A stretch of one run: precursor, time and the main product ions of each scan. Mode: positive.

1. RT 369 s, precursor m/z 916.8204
<pre>
{150.0586, 66}
{216.1449, 73}
{216.9305, 53}
{249.1242, 100}
{437.1260, 82}
{534.7626, 56}
{647.6539, 71}
{655.5906, 78}
{836.1252, 62}
{852.6487, 59}
</pre>

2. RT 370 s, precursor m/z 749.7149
<pre>
{136.0809, 40}
{184.0739, 92}
{249.1601, 67}
{277.1533, 66}
{437.1953, 16}
{605.5490, 100}
{606.5522, 68}
{607.5554, 20}
{746.5886, 18}
{749.7043, 30}
</pre>

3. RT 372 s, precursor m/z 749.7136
<pre>
{184.0741, 65}
{185.0755, 12}
{249.1620, 16}
{277.1571, 15}
{361.2769, 30}
{593.5606, 13}
{605.5449, 100}
{606.5577, 41}
{607.5579, 22}
{747.5888, 15}
</pre>

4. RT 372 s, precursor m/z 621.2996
<pre>
{110.0944, 60}
{121.1044, 45}
{136.0471, 48}
{187.1441, 51}
{288.8737, 46}
{430.1768, 58}
{447.2444, 54}
{477.9850, 90}
{485.1804, 49}
{539.9940, 100}
</pre>

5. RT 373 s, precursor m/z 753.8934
<pre>
{104.0570, 20}
{120.0711, 25}
{136.0793, 81}
{187.1462, 66}
{215.1436, 22}
{267.1156, 30}
{283.1279, 100}
{284.1288, 22}
{343.1975, 72}
{414.1650, 19}
</pre>

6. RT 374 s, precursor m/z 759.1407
<pre>
{136.0782, 52}
{184.0741, 67}
{187.1435, 100}
{188.1463, 17}
{204.0855, 16}
{215.1363, 52}
{283.1328, 17}
{343.1947, 64}
{577.5109, 42}
{701.3442, 22}
</pre>

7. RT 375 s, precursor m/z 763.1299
<pre>
{184.0743, 56}
{187.1452, 100}
{215.1422, 37}
{343.1955, 60}
{577.5122, 54}
{705.3496, 22}
{759.9197, 19}
{760.5837, 22}
{761.5938, 22}
{763.1221, 28}
</pre>

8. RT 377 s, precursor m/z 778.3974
<pre>
{140.0726, 9}
{152.0713, 12}
{184.0735, 12}
{313.2732, 55}
{314.2761, 17}
{514.2886, 14}
{515.2960, 9}
{532.3008, 100}
{533.3049, 29}
{562.3114, 23}
</pre>

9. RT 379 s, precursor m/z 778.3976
<pre>
{184.0717, 20}
{220.0358, 17}
{313.2741, 75}
{314.2746, 24}
{514.2832, 14}
{515.2999, 20}
{532.2972, 100}
{533.2997, 21}
{562.3090, 13}
{580.3176, 12}
</pre>

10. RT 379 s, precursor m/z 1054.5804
<pre>
{337.1012, 7}
{338.1053, 5}
{341.1439, 9}
{358.1711, 100}
{359.1752, 13}
{471.2528, 30}
{784.8625, 7}
{949.8542, 5}
{1052.1223, 7}
{1054.5901, 17}
</pre>

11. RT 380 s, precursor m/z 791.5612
<pre>
{184.0738, 29}
{259.0987, 6}
{337.2667, 6}
{339.2881, 9}
{352.2834, 7}
{603.5305, 13}
{604.5350, 12}
{605.5464, 100}
{606.5473, 54}
{607.5602, 7}
</pre>

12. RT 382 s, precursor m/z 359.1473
<pre>
{77.0460, 7}
{77.0685, 5}
{105.0356, 71}
{106.0379, 11}
{110.0743, 5}
{149.0618, 100}
{149.1383, 4}
{150.0626, 11}
{186.0977, 4}
{259.0787, 4}
</pre>

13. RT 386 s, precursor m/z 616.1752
<pre>
{122.0590, 7}
{144.0675, 8}
{264.2647, 15}
{286.9849, 8}
{313.2753, 11}
{437.1944, 8}
{557.1622, 21}
{558.1602, 9}
{614.1771, 9}
{616.1761, 100}
</pre>

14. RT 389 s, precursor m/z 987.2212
<pre>
{341.1348, 6}
{358.1724, 100}
{358.2216, 5}
{359.1746, 15}
{360.1791, 11}
{451.2860, 5}
{471.2537, 9}
{520.3420, 6}
{529.1808, 5}
{826.7538, 5}
</pre>

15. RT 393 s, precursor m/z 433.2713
<pre>
{116.0198, 22}
{134.0360, 7}
{162.0224, 12}
{227.2565, 11}
{238.2469, 9}
{241.1966, 8}
{284.2414, 100}
{285.2297, 14}
{370.2495, 10}
{387.2647, 15}
</pre>

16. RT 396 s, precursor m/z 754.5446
<pre>
{184.0749, 15}
{260.1946, 15}
{268.2252, 12}
{361.2757, 5}
{382.2685, 36}
{383.2662, 9}
{467.3566, 10}
{468.3577, 5}
{495.3513, 9}
{754.5414, 100}
</pre>

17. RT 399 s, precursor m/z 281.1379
<pre>
{97.9987, 12}
{105.0073, 11}
{139.9723, 12}
{150.0907, 63}
{152.1078, 21}
{174.9856, 11}
{194.0757, 13}
{195.0930, 23}
{224.1256, 100}
{225.1283, 20}
</pre>

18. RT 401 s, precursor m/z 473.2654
<pre>
{99.0585, 13}
{104.1113, 7}
{195.0952, 7}
{302.1135, 7}
{353.2661, 7}
{403.7858, 7}
{415.2201, 14}
{433.2313, 100}
{433.2810, 8}
{434.2365, 7}
</pre>

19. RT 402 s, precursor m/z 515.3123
<pre>
{104.1104, 33}
{104.1348, 3}
{313.2747, 6}
{459.2469, 100}
{460.2507, 8}
{475.2155, 3}
{478.3283, 12}
{485.7731, 6}
{486.2788, 4}
{515.3155, 20}
</pre>

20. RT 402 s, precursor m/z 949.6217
<pre>
{104.1088, 25}
{413.2657, 8}
{478.3290, 15}
{496.3382, 100}
{497.3394, 37}
{498.3430, 10}
{513.2874, 8}
{518.3224, 48}
{519.3230, 27}
{749.0419, 8}
</pre>

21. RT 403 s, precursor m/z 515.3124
<pre>
{86.0991, 3}
{104.1096, 28}
{184.0778, 3}
{313.2734, 5}
{339.2869, 4}
{459.2472, 100}
{460.2495, 9}
{478.3164, 5}
{485.7778, 4}
{515.3105, 9}
</pre>

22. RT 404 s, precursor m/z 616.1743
<pre>
{138.0579, 9}
{144.0672, 14}
{252.2687, 9}
{264.2665, 19}
{339.2867, 8}
{475.2160, 13}
{557.1589, 19}
{558.1533, 10}
{559.1689, 8}
{616.1726, 100}
</pre>

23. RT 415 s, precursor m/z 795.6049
<pre>
{146.9853, 5}
{184.0739, 100}
{340.2848, 3}
{354.2835, 3}
{387.2257, 3}
{606.5589, 29}
{607.5549, 22}
{608.5545, 4}
{743.4699, 4}
{795.6130, 8}
</pre>

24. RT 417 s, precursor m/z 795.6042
<pre>
{184.0736, 100}
{185.0742, 6}
{312.2843, 4}
{339.2841, 3}
{412.2209, 4}
{605.5482, 3}
{606.5504, 23}
{607.5524, 19}
{608.5464, 5}
{795.6060, 9}
</pre>

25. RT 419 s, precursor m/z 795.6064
<pre>
{159.1007, 3}
{184.0747, 100}
{185.0782, 5}
{354.2877, 3}
{605.5565, 4}
{606.5531, 18}
{607.5556, 16}
{612.1170, 2}
{735.5350, 3}
{795.6144, 8}
</pre>

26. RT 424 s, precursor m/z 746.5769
<pre>
{184.0737, 100}
{185.0781, 3}
{265.2515, 4}
{267.2696, 3}
{308.2912, 7}
{603.5369, 7}
{604.5479, 4}
{605.5489, 45}
{606.5507, 19}
{607.5464, 5}
</pre>

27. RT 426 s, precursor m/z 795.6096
<pre>
{184.0736, 100}
{185.0748, 17}
{365.1306, 5}
{455.1599, 3}
{603.5307, 3}
{605.5383, 4}
{605.5953, 3}
{606.5543, 17}
{607.5555, 13}
{736.5288, 3}
</pre>

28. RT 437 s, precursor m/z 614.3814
<pre>
{138.0574, 100}
{168.0685, 27}
{186.0718, 24}
{204.0854, 37}
{264.2686, 83}
{265.2729, 19}
{337.1024, 15}
{366.1373, 29}
{502.4925, 27}
{520.5040, 61}
</pre>

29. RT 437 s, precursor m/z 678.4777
<pre>
{124.9981, 10}
{137.0600, 9}
{184.0731, 100}
{185.0743, 13}
{247.2042, 23}
{268.2144, 8}
{291.2296, 12}
{292.2344, 10}
{495.3971, 8}
{555.3796, 8}
</pre>

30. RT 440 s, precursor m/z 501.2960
<pre>
{120.9699, 2}
{195.0014, 7}
{308.9437, 2}
{341.3031, 15}
{443.2531, 12}
{461.2629, 100}
{462.2689, 5}
{477.2365, 3}
{478.2341, 4}
{495.2326, 6}
</pre>

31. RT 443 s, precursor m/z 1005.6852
<pre>
{138.0607, 11}
{359.2240, 12}
{482.3170, 16}
{524.3654, 100}
{525.3690, 26}
{526.3859, 12}
{546.3643, 20}
{670.3684, 10}
{688.8931, 10}
{768.4077, 14}
</pre>

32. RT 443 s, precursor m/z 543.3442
<pre>
{104.1086, 23}
{133.0894, 4}
{179.0711, 4}
{184.0746, 6}
{341.3001, 4}
{487.2770, 100}
{488.2824, 9}
{506.3673, 4}
{513.8058, 5}
{522.5179, 13}
</pre>

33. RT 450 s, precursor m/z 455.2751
<pre>
{120.0824, 14}
{121.0651, 8}
{157.0959, 8}
{184.0729, 13}
{193.0831, 10}
{230.1373, 16}
{313.0838, 8}
{367.3263, 8}
{445.2583, 16}
{455.2740, 100}
</pre>

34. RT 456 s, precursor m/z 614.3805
<pre>
{138.0571, 100}
{144.0674, 19}
{168.0684, 40}
{186.0771, 19}
{204.0886, 39}
{264.2682, 85}
{366.1344, 22}
{502.4951, 22}
{520.5052, 53}
{521.5114, 18}
</pre>

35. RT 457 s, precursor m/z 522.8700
<pre>
{123.0514, 10}
{155.0152, 17}
{184.0741, 27}
{243.0938, 10}
{341.3049, 100}
{354.2965, 16}
{421.2683, 21}
{425.2987, 11}
{468.7825, 10}
{504.3648, 13}
</pre>

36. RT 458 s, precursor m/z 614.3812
<pre>
{138.0572, 83}
{168.0654, 60}
{186.0747, 27}
{204.0873, 64}
{264.2674, 100}
{265.2712, 21}
{366.1350, 24}
{502.4932, 19}
{520.5080, 52}
{521.5112, 22}
</pre>

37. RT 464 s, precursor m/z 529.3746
<pre>
{88.0439, 4}
{104.1134, 9}
{341.3051, 18}
{342.3055, 8}
{354.3073, 5}
{436.2501, 5}
{496.3452, 4}
{511.3573, 14}
{512.3742, 6}
{529.3734, 100}
</pre>

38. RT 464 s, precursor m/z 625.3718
<pre>
{203.1846, 13}
{264.2668, 39}
{265.2720, 15}
{274.0941, 13}
{388.1084, 12}
{447.9437, 13}
{540.0157, 12}
{622.0277, 100}
{623.0239, 11}
{625.3702, 14}
</pre>

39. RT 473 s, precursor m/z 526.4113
<pre>
{97.1043, 6}
{102.0937, 18}
{123.1183, 6}
{155.0101, 11}
{255.2302, 21}
{312.2877, 100}
{313.2918, 9}
{341.3037, 42}
{354.3002, 13}
{355.3012, 7}
</pre>

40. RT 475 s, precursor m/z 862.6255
<pre>
{184.0743, 34}
{264.2736, 30}
{366.1427, 21}
{520.5059, 43}
{521.5021, 17}
{603.5306, 100}
{604.5354, 58}
{605.5447, 32}
{844.6168, 17}
{845.6225, 17}
</pre>

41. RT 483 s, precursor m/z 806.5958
<pre>
{184.0735, 100}
{185.0805, 10}
{208.0021, 12}
{337.2639, 8}
{361.2730, 8}
{363.2783, 8}
{604.5268, 9}
{605.5432, 11}
{746.4036, 9}
{749.5273, 8}
</pre>

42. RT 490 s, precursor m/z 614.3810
<pre>
{126.0563, 21}
{138.0580, 100}
{144.0679, 20}
{168.0647, 37}
{186.0771, 38}
{204.0864, 46}
{264.2693, 48}
{502.4982, 26}
{520.5078, 68}
{521.5177, 17}
</pre>

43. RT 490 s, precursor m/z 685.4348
<pre>
{81.0745, 6}
{125.0025, 11}
{184.0751, 100}
{207.1034, 6}
{266.2762, 13}
{295.1284, 7}
{321.1658, 6}
{337.1624, 9}
{501.3860, 6}
{685.4328, 50}
</pre>

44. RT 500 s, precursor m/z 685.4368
<pre>
{118.0869, 6}
{125.0004, 6}
{168.0626, 8}
{184.0744, 100}
{201.0751, 7}
{283.1468, 6}
{366.1404, 6}
{510.2823, 6}
{609.3943, 11}
{685.4379, 47}
</pre>

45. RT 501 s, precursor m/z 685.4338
<pre>
{123.0855, 11}
{163.0608, 12}
{184.0747, 88}
{267.0842, 11}
{337.2705, 11}
{353.2647, 27}
{368.1734, 10}
{449.8001, 16}
{517.3070, 10}
{685.4247, 100}
</pre>

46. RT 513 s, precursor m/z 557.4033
<pre>
{104.1102, 6}
{181.0811, 5}
{300.0549, 5}
{390.3293, 5}
{395.1702, 5}
{506.3491, 5}
{539.4026, 9}
{540.3937, 5}
{554.2711, 11}
{557.4072, 100}
</pre>

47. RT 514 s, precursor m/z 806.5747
<pre>
{146.9849, 8}
{184.0739, 100}
{185.0769, 4}
{337.2717, 5}
{361.2680, 6}
{389.3118, 4}
{605.5547, 4}
{625.5165, 11}
{749.5060, 10}
{806.5659, 8}
</pre>

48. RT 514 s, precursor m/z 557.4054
<pre>
{125.1685, 9}
{136.0910, 9}
{167.0721, 8}
{240.1690, 8}
{279.9120, 8}
{295.1493, 8}
{539.3898, 15}
{541.3912, 8}
{554.3480, 8}
{557.4032, 100}
</pre>

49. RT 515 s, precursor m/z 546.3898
<pre>
{119.0884, 84}
{121.1031, 18}
{133.0672, 17}
{155.0112, 18}
{374.3765, 100}
{375.3795, 59}
{392.3871, 34}
{393.3937, 17}
{472.3503, 11}
{546.3953, 19}
</pre>

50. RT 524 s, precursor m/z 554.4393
<pre>
{107.0936, 8}
{115.0405, 5}
{123.1188, 14}
{124.1220, 4}
{135.0797, 8}
{283.2619, 24}
{340.3200, 100}
{341.3218, 17}
{422.4007, 4}
{554.4387, 11}
</pre>

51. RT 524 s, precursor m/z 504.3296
<pre>
{134.0650, 11}
{190.1214, 20}
{216.1009, 15}
{236.1290, 21}
{254.1445, 12}
{305.1730, 28}
{332.1789, 12}
{392.2015, 18}
{444.2979, 18}
{504.3289, 100}
</pre>

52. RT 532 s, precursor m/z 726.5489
<pre>
{184.0757, 25}
{337.2723, 66}
{339.2896, 53}
{361.2712, 85}
{363.2873, 39}
{364.2618, 23}
{542.4896, 100}
{543.4975, 39}
{666.4823, 93}
{667.4868, 49}
</pre>

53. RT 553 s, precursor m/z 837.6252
<pre>
{184.0748, 100}
{185.0781, 5}
{652.6091, 6}
{653.5440, 9}
{655.5554, 6}
{776.5816, 13}
{777.5927, 7}
{833.5701, 7}
{835.6708, 10}
{837.6199, 11}
</pre>

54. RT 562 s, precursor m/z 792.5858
<pre>
{146.9833, 4}
{184.0741, 100}
{185.0772, 7}
{587.5404, 4}
{605.5472, 15}
{606.5500, 9}
{609.5219, 3}
{733.5135, 16}
{734.5186, 6}
{792.5854, 11}
</pre>

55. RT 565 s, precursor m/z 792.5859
<pre>
{146.9830, 5}
{184.0737, 100}
{185.0777, 6}
{587.5348, 4}
{605.5469, 14}
{606.5515, 6}
{733.5109, 13}
{734.5197, 6}
{735.5161, 4}
{792.5882, 15}
</pre>

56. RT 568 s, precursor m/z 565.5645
<pre>
{104.1099, 33}
{125.0015, 12}
{184.0709, 38}
{282.2796, 99}
{283.2800, 11}
{299.3083, 20}
{309.3288, 14}
{310.3102, 100}
{311.3155, 20}
{327.3369, 11}
</pre>

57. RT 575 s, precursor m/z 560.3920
<pre>
{177.0921, 10}
{197.0779, 8}
{236.1339, 17}
{237.1497, 8}
{300.1582, 8}
{336.1482, 9}
{448.2677, 21}
{500.3678, 10}
{551.3469, 9}
{560.3850, 100}
</pre>

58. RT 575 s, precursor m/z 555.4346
<pre>
{111.0482, 7}
{164.0108, 6}
{179.1124, 7}
{181.1225, 17}
{182.1260, 16}
{209.1357, 12}
{236.1272, 100}
{237.1321, 8}
{238.1284, 6}
{254.1370, 13}
</pre>

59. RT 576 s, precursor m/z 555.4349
<pre>
{175.1139, 8}
{176.1165, 10}
{181.1258, 49}
{197.0829, 19}
{208.1346, 20}
{236.1275, 100}
{237.1339, 13}
{254.1380, 47}
{355.0718, 11}
{446.2417, 10}
</pre>

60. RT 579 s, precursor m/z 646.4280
<pre>
{202.0734, 12}
{234.1469, 13}
{262.1420, 12}
{280.1519, 21}
{298.1722, 10}
{474.2797, 15}
{534.2972, 10}
{586.4036, 55}
{587.4049, 12}
{646.4252, 100}
</pre>

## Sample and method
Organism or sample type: Homo sapiens
MS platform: maXis
Study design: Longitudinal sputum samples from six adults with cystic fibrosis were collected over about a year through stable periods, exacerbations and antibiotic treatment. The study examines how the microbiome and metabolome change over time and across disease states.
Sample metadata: material: sputum; method: Bruker maXis Impact II, C18 reversed-phase LC-MS/MS; extract: ethyl acetate and methanol; clinical group: cystic fibrosis
Dataset: Longitudinal CF Sputum Samples
